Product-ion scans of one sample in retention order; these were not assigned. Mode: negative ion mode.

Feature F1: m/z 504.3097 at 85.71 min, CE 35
MAIN PEAKS (over 25%): 279.2381
OTHER PEAKS (up to 25%): 242.1703,468.1705

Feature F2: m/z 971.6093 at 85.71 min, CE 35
MAIN PEAKS (over 25%): 452.3788
OTHER PEAKS (up to 25%): 920.4099

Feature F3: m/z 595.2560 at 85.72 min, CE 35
MAIN PEAKS (over 25%): 551.3649

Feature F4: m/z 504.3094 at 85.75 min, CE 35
MAIN PEAKS (over 25%): 279.2393
OTHER PEAKS (up to 25%): 468.1325

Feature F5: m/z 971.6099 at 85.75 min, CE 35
MAIN PEAKS (over 25%): 452.3668

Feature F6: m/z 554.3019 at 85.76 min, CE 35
MAIN PEAKS (over 25%): 504.3369
OTHER PEAKS (up to 25%): 493.5123

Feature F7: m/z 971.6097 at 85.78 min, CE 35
MAIN PEAKS (over 25%): 452.3015

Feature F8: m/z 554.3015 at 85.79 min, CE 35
MAIN PEAKS (over 25%): 504.3351
OTHER PEAKS (up to 25%): 493.3974

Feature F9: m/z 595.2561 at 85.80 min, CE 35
MAIN PEAKS (over 25%): 551.3652

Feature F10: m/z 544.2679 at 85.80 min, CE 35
MAIN PEAKS (over 25%): 457.2892
OTHER PEAKS (up to 25%): 439.3412,483.2673

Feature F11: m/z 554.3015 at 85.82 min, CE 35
MAIN PEAKS (over 25%): 504.3948

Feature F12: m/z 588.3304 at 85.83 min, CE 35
MAIN PEAKS (over 25%): 528.2836

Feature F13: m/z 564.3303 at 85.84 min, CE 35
MAIN PEAKS (over 25%): 505.3966,506.3604
OTHER PEAKS (up to 25%): 504.6035

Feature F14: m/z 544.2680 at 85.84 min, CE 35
MAIN PEAKS (over 25%): 457.2827
OTHER PEAKS (up to 25%): 439.2853,483.4611

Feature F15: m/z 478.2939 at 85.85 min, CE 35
MAIN PEAKS (over 25%): 281.2973
OTHER PEAKS (up to 25%): 253.2484

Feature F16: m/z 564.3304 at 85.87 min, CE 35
MAIN PEAKS (over 25%): 505.3404,506.3382
OTHER PEAKS (up to 25%): 504.4606

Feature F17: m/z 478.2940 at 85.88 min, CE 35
MAIN PEAKS (over 25%): 281.2919
OTHER PEAKS (up to 25%): 253.3813

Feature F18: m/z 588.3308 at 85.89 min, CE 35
MAIN PEAKS (over 25%): 528.2927

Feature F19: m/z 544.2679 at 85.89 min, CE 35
MAIN PEAKS (over 25%): 457.2510
OTHER PEAKS (up to 25%): 152.9583,439.2484,483.4793

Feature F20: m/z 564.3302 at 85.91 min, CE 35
MAIN PEAKS (over 25%): 504.3500
OTHER PEAKS (up to 25%): 279.3496

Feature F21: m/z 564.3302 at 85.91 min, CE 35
MAIN PEAKS (over 25%): 505.4234,506.3538
OTHER PEAKS (up to 25%): 280.2327,504.5403

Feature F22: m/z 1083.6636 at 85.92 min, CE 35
MAIN PEAKS (over 25%): 564.6576,591.3281,629.5554,751.7248,996.6377,1050.7522

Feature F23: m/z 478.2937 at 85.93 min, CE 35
MAIN PEAKS (over 25%): 214.0912,462.7982
OTHER PEAKS (up to 25%): 140.1257,152.9058,196.0404,204.1913,205.9448,210.8517,215.1187,224.2757,241.7478,279.1943,307.3153,307.9827,324.0248,374.3171,375.2105,378.9174,416.6990,419.2152,424.2730,433.0044,433.6584,434.6561,437.4507,440.0458,441.9801,443.0020,459.7761,463.6624,464.2736

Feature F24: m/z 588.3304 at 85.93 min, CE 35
MAIN PEAKS (over 25%): 528.3185
OTHER PEAKS (up to 25%): 303.3551,570.2244

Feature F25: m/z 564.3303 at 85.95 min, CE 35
MAIN PEAKS (over 25%): 504.3281

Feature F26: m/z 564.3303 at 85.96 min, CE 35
MAIN PEAKS (over 25%): 504.3467
OTHER PEAKS (up to 25%): 505.3354

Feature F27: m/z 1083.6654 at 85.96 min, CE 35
MAIN PEAKS (over 25%): 440.9416,563.9868,748.9983,750.4181,752.6331,802.5601,836.3965,928.1589,1050.8442
OTHER PEAKS (up to 25%): 716.6440

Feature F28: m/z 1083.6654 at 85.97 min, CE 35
MAIN PEAKS (over 25%): 482.5721,504.3960,564.4440,646.4592,737.7144,752.3815,1040.5525

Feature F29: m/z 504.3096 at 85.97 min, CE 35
MAIN PEAKS (over 25%): 279.2477,280.2511
OTHER PEAKS (up to 25%): 242.1900

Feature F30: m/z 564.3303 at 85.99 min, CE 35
MAIN PEAKS (over 25%): 504.3463
OTHER PEAKS (up to 25%): 279.3381

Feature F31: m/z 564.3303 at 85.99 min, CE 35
MAIN PEAKS (over 25%): 504.3315
OTHER PEAKS (up to 25%): 505.3928

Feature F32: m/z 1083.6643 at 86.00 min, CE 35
MAIN PEAKS (over 25%): 755.5374,857.3204,903.1952

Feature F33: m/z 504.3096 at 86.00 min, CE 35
MAIN PEAKS (over 25%): 279.2577,280.2543
OTHER PEAKS (up to 25%): 242.0779

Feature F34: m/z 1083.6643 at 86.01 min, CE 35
MAIN PEAKS (over 25%): 564.1210,1002.5376

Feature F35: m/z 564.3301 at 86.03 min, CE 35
MAIN PEAKS (over 25%): 504.3401
OTHER PEAKS (up to 25%): 505.2971

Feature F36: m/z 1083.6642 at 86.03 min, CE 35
MAIN PEAKS (over 25%): 504.6346,564.2510,565.4280,934.8362

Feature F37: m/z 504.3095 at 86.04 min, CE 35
MAIN PEAKS (over 25%): 279.2740
OTHER PEAKS (up to 25%): 242.1079,280.2796

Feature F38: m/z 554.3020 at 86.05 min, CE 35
MAIN PEAKS (over 25%): 504.3718,505.3322

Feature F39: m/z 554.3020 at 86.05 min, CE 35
MAIN PEAKS (over 25%): 504.3410,505.3611
OTHER PEAKS (up to 25%): 506.3614

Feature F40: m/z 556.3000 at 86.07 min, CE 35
MAIN PEAKS (over 25%): 504.3359,505.3517
OTHER PEAKS (up to 25%): 506.3638

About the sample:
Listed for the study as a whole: food metagenome, blank sample
Instrument: LTQ-FT (Thermo Fisher Scientific)
Sample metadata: organism: food metagenome; food: Pork sausage Vienna
Study: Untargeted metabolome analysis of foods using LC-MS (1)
